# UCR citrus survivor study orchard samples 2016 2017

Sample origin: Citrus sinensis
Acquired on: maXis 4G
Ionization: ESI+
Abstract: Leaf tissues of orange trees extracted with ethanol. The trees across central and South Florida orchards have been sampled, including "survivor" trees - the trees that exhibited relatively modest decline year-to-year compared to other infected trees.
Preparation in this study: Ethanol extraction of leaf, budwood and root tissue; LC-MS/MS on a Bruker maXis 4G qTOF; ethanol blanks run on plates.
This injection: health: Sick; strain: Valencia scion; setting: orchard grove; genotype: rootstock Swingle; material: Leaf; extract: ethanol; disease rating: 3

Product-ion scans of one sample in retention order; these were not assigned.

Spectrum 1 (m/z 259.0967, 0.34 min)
"m/z","相対強度"
"97.024","2"
"128.072","2"
"129.093","2"
"137.018","3"
"153.080","3"
"161.063","2"
"162.010","3"
"169.066","3"
"173.024","2"
"187.044","3"
"189.057","7"
"195.113","2"
"197.058","4"
"201.055","11"
"201.996","2"
"205.050","22"
"212.977","3"
"213.051","6"
"216.036","2"
"217.048","15"
"217.085","7"
"226.056","3"
"227.074","9"
"228.077","4"
"229.052","42"
"230.054","4"
"231.095","4"
"233.986","2"
"241.089","3"
"241.121","2"
"242.091","3"
"243.048","3"
"244.047","2"
"244.075","6"
"249.043","3"
"259.096","100"

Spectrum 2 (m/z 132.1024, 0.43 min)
"m/z","相対強度"
"86.080","22"
"86.097","100"
"111.022","8"
"126.996","5"
"132.098","50"

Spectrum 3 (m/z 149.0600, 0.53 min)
"m/z","相対強度"
"105.039","17"
"105.961","9"
"128.021","10"
"131.972","9"
"132.003","9"
"146.033","8"
"149.062","100"

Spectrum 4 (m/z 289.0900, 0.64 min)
"m/z","相対強度"
"127.041","5"
"144.034","7"
"170.940","7"
"175.042","6"
"188.099","8"
"197.987","8"
"203.053","6"
"205.021","6"
"221.946","5"
"229.086","17"
"230.092","10"
"243.089","9"
"244.005","5"
"247.888","10"
"249.877","8"
"251.054","9"
"257.062","6"
"259.094","4"
"267.019","6"
"268.064","8"
"287.074","5"
"289.088","100"

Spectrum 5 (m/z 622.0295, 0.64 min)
"m/z","相対強度"
"126.988","5"
"127.075","5"
"140.007","3"
"181.066","3"
"228.912","3"
"244.928","4"
"246.924","3"
"247.934","3"
"248.990","5"
"266.998","3"
"267.938","4"
"274.935","3"
"287.949","10"
"290.887","3"
"290.924","3"
"292.930","3"
"306.983","5"
"309.952","3"
"311.943","3"
"331.954","13"
"333.943","3"
"353.933","4"
"393.972","11"
"395.959","3"
"413.978","3"
"415.976","4"
"451.038","3"
"456.005","3"
"476.999","3"
"517.226","3"
"540.002","5"
"541.016","5"
"558.013","5"
"591.966","3"
"607.916","3"
"622.029","100"

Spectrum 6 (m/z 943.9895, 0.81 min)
"m/z","相対強度"
"126.036","8"
"203.056","9"
"217.926","10"
"365.156","11"
"451.488","8"
"500.732","6"
"542.811","6"
"558.974","6"
"573.258","8"
"580.748","8"
"593.939","5"
"600.735","5"
"609.781","7"
"660.403","6"
"745.631","8"
"746.881","8"
"767.963","9"
"798.442","8"
"820.436","6"
"869.684","4"
"874.453","6"
"901.991","5"
"923.526","6"
"941.513","6"
"943.993","100"

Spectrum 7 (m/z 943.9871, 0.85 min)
"m/z","相対強度"
"264.939","8"
"285.093","9"
"301.212","9"
"319.216","10"
"322.963","8"
"328.897","10"
"331.233","9"
"377.145","11"
"392.120","9"
"445.867","9"
"457.157","6"
"509.810","8"
"515.094","6"
"526.966","7"
"561.011","6"
"596.743","10"
"597.136","12"
"609.061","6"
"635.779","8"
"635.971","11"
"668.789","9"
"671.920","9"
"742.905","7"
"768.622","9"
"789.199","13"
"794.731","8"
"817.405","8"
"842.562","5"
"847.318","9"
"855.865","4"
"858.119","6"
"883.963","7"
"929.813","4"
"940.987","8"
"943.991","100"

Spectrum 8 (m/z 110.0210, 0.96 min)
"m/z","相対強度"
"82.997","15"
"87.006","76"
"96.010","100"
"99.013","30"
"108.021","19"
"110.021","47"

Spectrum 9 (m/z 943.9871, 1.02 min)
"m/z","相対強度"
"232.877","7"
"303.097","8"
"341.126","7"
"409.094","6"
"429.081","10"
"542.883","7"
"545.068","13"
"550.908","5"
"644.624","7"
"677.430","7"
"682.844","7"
"694.689","7"
"723.382","8"
"739.494","7"
"746.664","7"
"770.311","8"
"789.971","5"
"796.914","5"
"797.438","8"
"815.724","8"
"832.839","11"
"832.888","7"
"834.621","7"
"837.956","13"
"865.314","11"
"870.175","7"
"875.110","9"
"875.154","7"
"887.701","7"
"898.485","6"
"906.840","9"
"925.360","5"
"943.996","100"

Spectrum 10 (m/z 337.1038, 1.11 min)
"m/z","相対強度"
"125.096","3"
"151.101","7"
"219.869","4"
"249.113","8"
"249.807","4"
"257.017","5"
"265.015","8"
"265.967","5"
"292.927","4"
"304.891","5"
"304.961","5"
"306.989","5"
"319.281","5"
"337.102","100"

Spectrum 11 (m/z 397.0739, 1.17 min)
"m/z","相対強度"
"121.062","9"
"121.117","15"
"136.064","14"
"152.109","11"
"155.040","9"
"157.124","11"
"164.060","12"
"165.017","8"
"178.992","12"
"203.026","9"
"215.036","18"
"229.084","10"
"233.029","12"
"260.943","13"
"267.001","7"
"271.018","23"
"280.005","9"
"285.024","6"
"305.075","15"
"316.046","6"
"326.076","9"
"337.108","13"
"354.025","17"
"356.163","21"
"361.140","8"
"362.992","8"
"363.907","6"
"371.030","9"
"375.219","13"
"377.063","13"
"382.139","6"
"392.264","10"
"395.006","12"
"395.073","10"
"395.430","8"
"397.073","100"

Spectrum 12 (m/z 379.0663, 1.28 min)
"m/z","相対強度"
"75.046","12"
"80.994","13"
"90.057","13"
"91.059","16"
"105.033","13"
"112.056","15"
"125.098","15"
"133.061","15"
"141.056","13"
"145.049","15"
"147.044","100"
"148.049","16"
"153.049","10"
"176.037","16"
"184.101","9"
"211.046","12"
"215.240","19"
"220.123","22"
"233.028","62"
"247.075","19"
"251.038","12"
"275.059","14"
"275.884","10"
"291.042","12"
"291.066","16"
"306.956","18"
"313.145","13"
"313.214","19"
"316.102","8"
"317.013","12"
"317.091","10"
"329.055","12"
"338.041","11"
"351.109","13"
"377.085","15"
"377.139","9"

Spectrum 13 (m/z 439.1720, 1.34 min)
"m/z","相対強度"
"109.023","4"
"127.043","6"
"134.061","4"
"136.078","8"
"143.083","5"
"144.089","5"
"145.024","3"
"147.022","4"
"147.046","5"
"148.075","25"
"159.034","4"
"160.076","74"
"161.076","10"
"162.077","4"
"187.054","4"
"190.084","5"
"191.120","12"
"199.030","3"
"202.090","16"
"203.022","3"
"205.052","4"
"211.072","7"
"213.075","4"
"219.004","4"
"244.101","5"
"244.122","3"
"259.085","4"
"263.045","7"
"323.099","4"
"323.137","4"
"347.058","4"
"350.079","4"
"364.141","7"
"371.029","5"
"395.180","4"
"439.169","100"

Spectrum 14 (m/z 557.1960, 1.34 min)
"m/z","相対強度"
"115.063","2"
"118.063","4"
"123.930","3"
"132.082","2"
"140.985","3"
"143.078","2"
"144.081","9"
"146.043","2"
"146.062","8"
"147.042","2"
"165.124","2"
"170.063","5"
"188.070","100"
"189.073","11"
"199.029","3"
"205.098","93"
"206.100","14"
"243.053","2"
"244.089","2"
"249.058","3"
"263.045","4"
"297.030","3"
"301.017","2"
"309.100","3"
"347.054","2"
"393.081","4"
"401.178","2"
"474.152","3"
"502.604","3"
"555.141","12"

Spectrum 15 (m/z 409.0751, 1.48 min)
"m/z","相対強度"
"98.975","10"
"123.969","8"
"131.088","6"
"136.063","11"
"145.029","18"
"146.028","6"
"147.043","8"
"154.048","7"
"160.073","15"
"162.057","16"
"169.012","7"
"177.058","53"
"178.059","7"
"179.060","7"
"199.035","28"
"206.961","8"
"215.017","10"
"233.028","41"
"250.078","19"
"250.991","8"
"285.061","10"
"295.058","8"
"297.071","8"
"302.979","8"
"326.102","7"
"333.082","6"
"335.090","6"
"343.098","7"
"351.013","9"
"354.096","8"
"375.122","8"
"385.066","8"
"391.065","12"
"393.471","9"
"400.107","11"
"409.073","100"

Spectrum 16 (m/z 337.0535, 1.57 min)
"m/z","相対強度"
"100.080","3"
"105.032","7"
"107.038","4"
"133.103","5"
"146.059","5"
"147.084","3"
"170.061","4"
"172.051","3"
"184.970","3"
"186.050","5"
"187.025","4"
"188.074","5"
"190.048","4"
"191.049","3"
"197.068","4"
"219.015","4"
"224.990","4"
"226.081","3"
"226.147","3"
"232.093","3"
"260.040","2"
"279.058","3"
"285.015","2"
"319.036","3"
"326.676","7"
"337.051","100"

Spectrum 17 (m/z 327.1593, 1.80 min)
"m/z","相対強度"
"105.033","22"
"119.031","11"
"131.048","13"
"143.003","11"
"149.059","20"
"160.044","15"
"163.048","12"
"185.072","21"
"203.026","12"
"211.078","16"
"217.056","30"
"219.000","11"
"225.087","13"
"229.051","21"
"239.074","32"
"243.064","12"
"253.025","14"
"253.084","14"
"255.014","14"
"255.069","21"
"259.089","14"
"262.077","14"
"271.061","19"
"271.098","55"
"272.052","14"
"282.068","19"
"284.145","12"
"291.012","12"
"291.039","13"
"297.064","14"
"297.114","34"
"312.109","14"
"317.052","13"
"318.056","13"
"324.119","17"
"327.156","100"

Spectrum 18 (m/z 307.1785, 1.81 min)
"m/z","相対強度"
"81.035","9"
"103.032","4"
"117.033","10"
"133.064","5"
"134.035","7"
"145.031","21"
"149.052","7"
"162.993","5"
"174.969","7"
"176.067","4"
"177.054","100"
"178.058","9"
"203.075","4"
"225.056","5"
"248.133","6"
"263.098","3"
"271.038","3"
"287.981","5"
"291.091","7"
"307.175","65"

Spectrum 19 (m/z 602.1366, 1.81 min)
"m/z","相対強度"
"121.030","43"
"176.035","15"
"195.030","18"
"217.050","20"
"219.026","21"
"220.030","18"
"233.033","15"
"251.071","16"
"261.019","15"
"286.121","19"
"291.031","16"
"311.054","18"
"311.083","32"
"313.070","16"
"319.043","15"
"331.087","18"
"337.047","15"
"339.019","16"
"405.047","17"
"411.085","20"
"415.105","19"
"433.104","29"
"443.112","25"
"444.117","37"
"451.124","23"
"455.096","48"
"461.087","16"
"469.093","22"
"473.106","100"
"474.127","20"
"485.112","16"
"521.134","22"
"536.114","22"
"565.156","20"
"587.155","24"
"602.132","31"

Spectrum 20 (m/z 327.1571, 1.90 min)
"m/z","相対強度"
"119.049","7"
"145.028","9"
"149.056","7"
"151.070","7"
"159.048","6"
"165.076","8"
"168.058","8"
"175.038","5"
"179.064","5"
"185.063","5"
"186.971","6"
"197.088","6"
"198.110","6"
"203.034","12"
"217.048","6"
"222.081","8"
"239.071","28"
"253.085","6"
"255.075","10"
"257.125","6"
"261.024","5"
"263.906","6"
"270.025","6"
"270.116","7"
"271.093","30"
"285.117","26"
"287.029","6"
"289.144","9"
"293.055","7"
"297.071","7"
"298.111","6"
"308.072","7"
"311.062","10"
"312.102","6"
"314.174","8"
"327.161","100"

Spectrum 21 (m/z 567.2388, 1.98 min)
"m/z","相対強度"
"147.043","9"
"149.060","6"
"160.070","5"
"177.052","13"
"193.130","7"
"202.099","5"
"207.065","7"
"208.053","6"
"225.080","5"
"227.165","8"
"259.119","27"
"265.185","7"
"284.111","6"
"291.046","10"
"298.115","6"
"302.125","9"
"307.113","5"
"325.070","11"
"337.100","21"
"338.091","6"
"344.983","5"
"357.183","6"
"379.156","6"
"408.163","6"
"415.112","7"
"421.174","9"
"439.130","6"
"439.183","8"
"440.190","16"
"463.191","9"
"481.206","66"
"482.215","21"
"515.136","5"
"535.047","5"
"565.161","9"
"567.241","100"

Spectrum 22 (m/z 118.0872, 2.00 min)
"m/z","相対強度"
"118.086","100"
"118.122","18"

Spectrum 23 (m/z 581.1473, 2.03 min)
"m/z","相対強度"
"114.992","12"
"150.066","14"
"163.041","14"
"177.009","12"
"177.056","64"
"211.072","16"
"263.027","14"
"268.981","12"
"271.061","13"
"291.098","12"
"293.085","12"
"299.058","47"
"311.059","15"
"325.068","17"
"329.016","12"
"329.061","81"
"331.246","14"
"340.099","15"
"353.068","81"
"354.072","21"
"363.196","13"
"365.021","14"
"365.236","12"
"370.110","13"
"377.067","12"
"383.079","14"
"395.026","15"
"395.059","17"
"413.092","25"
"431.096","22"
"433.105","22"
"449.104","100"
"450.105","28"
"452.120","12"
"545.159","13"
"561.085","16"

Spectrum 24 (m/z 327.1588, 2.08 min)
"m/z","相対強度"
"98.066","5"
"133.104","5"
"145.052","6"
"147.042","5"
"152.045","6"
"152.149","7"
"159.111","5"
"162.101","4"
"167.103","6"
"175.107","16"
"178.034","5"
"178.052","5"
"179.074","5"
"192.060","5"
"193.048","4"
"202.097","5"
"205.048","6"
"208.991","4"
"217.044","5"
"221.115","6"
"231.180","5"
"236.207","4"
"239.071","17"
"241.052","6"
"243.051","5"
"255.068","6"
"256.072","5"
"271.093","29"
"287.028","7"
"292.159","5"
"296.142","9"
"297.115","16"
"305.904","6"
"307.367","5"
"321.911","6"
"327.162","100"

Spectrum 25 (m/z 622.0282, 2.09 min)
"m/z","相対強度"
"119.083","5"
"144.868","4"
"203.045","5"
"211.999","5"
"246.919","10"
"270.925","5"
"276.999","6"
"290.932","6"
"301.072","10"
"303.038","7"
"310.051","6"
"311.943","5"
"313.070","27"
"325.065","5"
"329.080","5"
"331.956","9"
"337.076","6"
"343.087","16"
"355.086","5"
"365.136","7"
"367.093","8"
"409.094","7"
"428.106","5"
"439.096","8"
"459.059","5"
"463.123","11"
"465.134","6"
"478.983","5"
"540.007","11"
"542.443","6"
"551.193","5"
"559.098","7"
"575.539","6"
"619.155","5"
"620.272","5"
"622.032","100"

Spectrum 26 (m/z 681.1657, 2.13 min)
"m/z","相対強度"
"145.099","4"
"189.019","4"
"261.097","4"
"289.826","5"
"294.050","6"
"295.058","10"
"296.070","4"
"308.065","7"
"321.078","6"
"322.080","6"
"325.071","28"
"326.075","9"
"337.073","18"
"338.075","6"
"349.080","7"
"350.080","6"
"355.086","15"
"361.075","5"
"379.075","10"
"390.973","5"
"391.085","20"
"421.088","6"
"439.104","10"
"457.117","19"
"458.113","7"
"475.116","5"
"481.107","6"
"513.109","5"
"514.112","5"
"561.117","6"
"585.107","8"
"609.135","5"
"627.133","5"
"645.149","11"
"663.161","45"
"681.163","100"

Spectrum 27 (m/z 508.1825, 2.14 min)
"m/z","相対強度"
"127.045","10"
"129.086","13"
"130.059","8"
"135.082","11"
"145.051","11"
"149.092","9"
"157.047","10"
"174.029","14"
"174.969","13"
"188.070","9"
"189.129","12"
"195.065","9"
"200.992","9"
"203.050","11"
"207.100","14"
"226.265","13"
"237.020","11"
"242.119","91"
"243.052","9"
"243.107","11"
"243.126","15"
"260.128","36"
"261.133","9"
"281.085","28"
"293.220","10"
"295.049","12"
"306.081","11"
"309.089","9"
"311.102","12"
"326.145","19"
"358.165","10"
"361.751","8"
"389.182","12"
"492.894","8"
"505.160","15"
"508.177","100"

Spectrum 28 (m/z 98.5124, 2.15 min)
"m/z","相対強度"
"87.003","100"
"88.025","22"
"96.008","79"

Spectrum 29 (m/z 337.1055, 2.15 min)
"m/z","相対強度"
"85.026","3"
"91.052","8"
"92.055","3"
"109.029","4"
"109.100","3"
"127.037","13"
"149.022","3"
"159.095","4"
"164.072","4"
"175.017","3"
"177.083","3"
"178.009","3"
"182.078","3"
"207.063","2"
"220.017","5"
"231.047","6"
"241.067","4"
"254.036","4"
"257.089","5"
"259.897","3"
"262.112","2"
"272.110","3"
"282.085","1"
"312.906","3"
"317.044","3"
"319.128","3"
"320.987","2"
"321.094","3"
"326.035","3"
"326.135","4"
"329.355","3"
"335.190","2"
"337.105","100"

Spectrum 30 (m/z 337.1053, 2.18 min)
"m/z","相対強度"
"91.058","13"
"121.092","6"
"127.040","13"
"165.011","3"
"167.017","5"
"177.054","6"
"194.044","6"
"207.003","6"
"210.052","5"
"218.946","4"
"220.047","6"
"227.097","4"
"228.070","7"
"244.102","4"
"267.046","6"
"275.057","9"
"283.068","5"
"285.078","4"
"295.116","4"
"297.048","3"
"306.118","8"
"306.669","5"
"315.074","8"
"317.054","5"
"317.095","4"
"326.078","5"
"329.117","5"
"330.087","5"
"335.070","7"
"337.107","100"

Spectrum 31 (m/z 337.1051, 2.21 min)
"m/z","相対強度"
"85.030","4"
"93.064","7"
"103.037","5"
"108.046","6"
"109.063","4"
"116.018","5"
"154.089","3"
"162.994","4"
"164.118","5"
"193.001","3"
"194.822","2"
"203.035","4"
"206.081","5"
"219.008","6"
"221.031","4"
"222.113","5"
"236.031","4"
"266.043","6"
"274.874","2"
"292.087","3"
"313.053","5"
"314.081","3"
"315.097","7"
"319.271","2"
"320.284","3"
"326.061","9"
"327.067","6"
"327.177","4"
"335.123","4"
"337.104","100"

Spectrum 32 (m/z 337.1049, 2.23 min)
"m/z","相対強度"
"121.065","7"
"145.048","7"
"173.015","6"
"175.173","4"
"211.027","7"
"216.980","10"
"222.027","5"
"226.065","8"
"238.958","11"
"242.002","7"
"245.038","11"
"266.046","9"
"269.102","5"
"273.110","7"
"277.042","6"
"283.059","5"
"289.147","5"
"295.074","7"
"299.127","5"
"313.076","8"
"317.123","7"
"335.081","6"
"335.161","7"
"337.106","100"

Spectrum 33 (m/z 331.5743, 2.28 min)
"m/z","相対強度"
"95.052","10"
"115.039","7"
"116.989","9"
"127.039","10"
"144.959","12"
"149.059","100"
"158.071","12"
"201.052","8"
"211.009","8"
"226.067","11"
"240.065","12"
"250.061","8"
"253.030","13"
"254.040","10"
"255.036","7"
"277.211","6"
"282.097","10"
"284.072","7"
"285.043","9"
"285.109","13"
"310.034","12"
"313.080","13"
"319.054","18"
"320.042","13"

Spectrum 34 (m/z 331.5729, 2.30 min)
"m/z","相対強度"
"105.032","9"
"115.044","4"
"124.056","5"
"127.035","4"
"145.964","4"
"149.034","8"
"149.061","100"
"150.063","14"
"151.037","4"
"159.000","6"
"177.050","6"
"180.071","6"
"193.016","4"
"202.853","6"
"208.065","7"
"217.020","5"
"221.022","5"
"221.076","4"
"231.079","7"
"234.971","4"
"239.095","8"
"252.095","7"
"253.028","12"
"254.892","4"
"255.039","5"
"264.977","4"
"284.118","4"
"285.062","4"
"289.163","4"
"297.024","4"
"305.036","5"
"309.091","6"
"311.091","8"
"314.041","4"
"319.052","15"
"328.053","5"

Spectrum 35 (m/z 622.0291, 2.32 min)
"m/z","相対強度"
"145.044","5"
"152.106","7"
"162.070","6"
"174.960","6"
"177.056","8"
"201.078","6"
"207.066","8"
"221.038","6"
"229.047","8"
"232.995","5"
"247.935","7"
"271.137","6"
"311.950","7"
"312.956","7"
"331.953","8"
"343.084","26"
"353.964","6"
"356.892","5"
"361.130","5"
"371.169","6"
"372.948","6"
"381.133","5"
"382.113","7"
"400.163","6"
"427.064","8"
"433.105","7"
"451.154","5"
"455.989","7"
"461.171","7"
"464.131","6"
"503.088","7"
"540.014","8"
"558.017","8"
"559.140","7"
"619.121","10"
"622.028","100"

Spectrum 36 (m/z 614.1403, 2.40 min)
"m/z","相対強度"
"85.029","12"
"147.065","7"
"153.020","7"
"160.955","5"
"195.059","5"
"207.065","5"
"237.984","5"
"256.209","5"
"285.129","5"
"287.054","100"
"288.061","13"
"303.052","14"
"303.092","22"
"304.090","14"
"309.031","7"
"331.101","15"
"337.209","5"
"343.011","6"
"344.020","6"
"361.026","16"
"379.031","5"
"400.054","6"
"402.998","6"
"403.037","9"
"413.115","5"
"442.109","6"
"449.108","14"
"450.091","5"
"465.101","12"
"465.138","11"
"565.124","5"
"593.154","5"
"595.157","8"
"596.177","9"
"597.184","6"
"614.141","6"

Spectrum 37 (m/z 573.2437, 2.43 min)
"m/z","相対強度"
"142.064","9"
"151.041","8"
"167.050","5"
"170.124","6"
"171.082","7"
"180.062","5"
"200.075","5"
"204.062","6"
"205.136","6"
"207.064","25"
"245.117","5"
"247.137","6"
"274.095","5"
"294.257","5"
"300.912","6"
"304.045","5"
"309.100","6"
"313.094","6"
"324.134","5"
"325.149","10"
"338.134","9"
"355.099","6"
"371.070","7"
"379.088","6"
"380.119","8"
"425.064","13"
"429.060","6"
"443.182","7"
"472.065","5"
"530.168","6"
"532.046","6"
"533.992","5"
"539.082","6"
"554.202","6"
"557.238","7"
"573.250","100"

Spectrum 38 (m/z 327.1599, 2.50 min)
"m/z","相対強度"
"156.094","6"
"185.068","9"
"186.064","6"
"187.038","8"
"205.055","9"
"205.124","6"
"207.062","6"
"214.060","10"
"220.057","8"
"223.079","7"
"225.091","12"
"227.070","6"
"229.050","8"
"229.113","8"
"239.018","7"
"239.068","38"
"241.049","14"
"241.115","6"
"244.070","6"
"246.059","10"
"255.067","10"
"259.099","17"
"265.115","6"
"271.056","6"
"271.100","15"
"281.037","7"
"285.052","9"
"285.113","38"
"285.161","8"
"285.276","8"
"289.108","6"
"297.112","27"
"298.108","6"
"302.096","6"
"306.087","10"
"327.156","100"

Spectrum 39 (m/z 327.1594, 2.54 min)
"m/z","相対強度"
"133.063","6"
"137.064","8"
"163.040","6"
"165.071","6"
"175.037","6"
"189.040","7"
"191.000","6"
"191.034","8"
"211.076","13"
"212.052","8"
"213.051","15"
"214.067","6"
"215.032","8"
"219.048","8"
"219.976","8"
"222.956","7"
"239.072","23"
"240.067","10"
"240.819","9"
"241.033","10"
"241.056","10"
"243.064","8"
"255.063","6"
"259.103","10"
"259.130","9"
"271.047","6"
"271.098","31"
"272.997","7"
"273.075","6"
"285.083","9"
"285.115","37"
"286.107","6"
"287.077","6"
"297.113","25"
"317.061","9"
"327.158","100"

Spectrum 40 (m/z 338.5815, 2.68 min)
"m/z","相対強度"
"117.090","17"
"146.990","19"
"149.063","16"
"153.091","20"
"167.068","13"
"183.095","21"
"191.025","16"
"204.995","14"
"209.098","11"
"219.018","16"
"221.036","17"
"224.983","12"
"233.025","15"
"235.000","13"
"237.019","15"
"257.080","13"
"270.955","16"
"271.061","100"
"272.063","44"
"286.060","16"
"296.083","11"
"300.999","13"
"303.081","12"
"313.078","10"
"315.993","22"
"317.066","17"
"318.862","12"
"320.060","12"
"327.073","17"
"329.117","22"
"330.245","8"
"336.816","9"
"337.047","15"
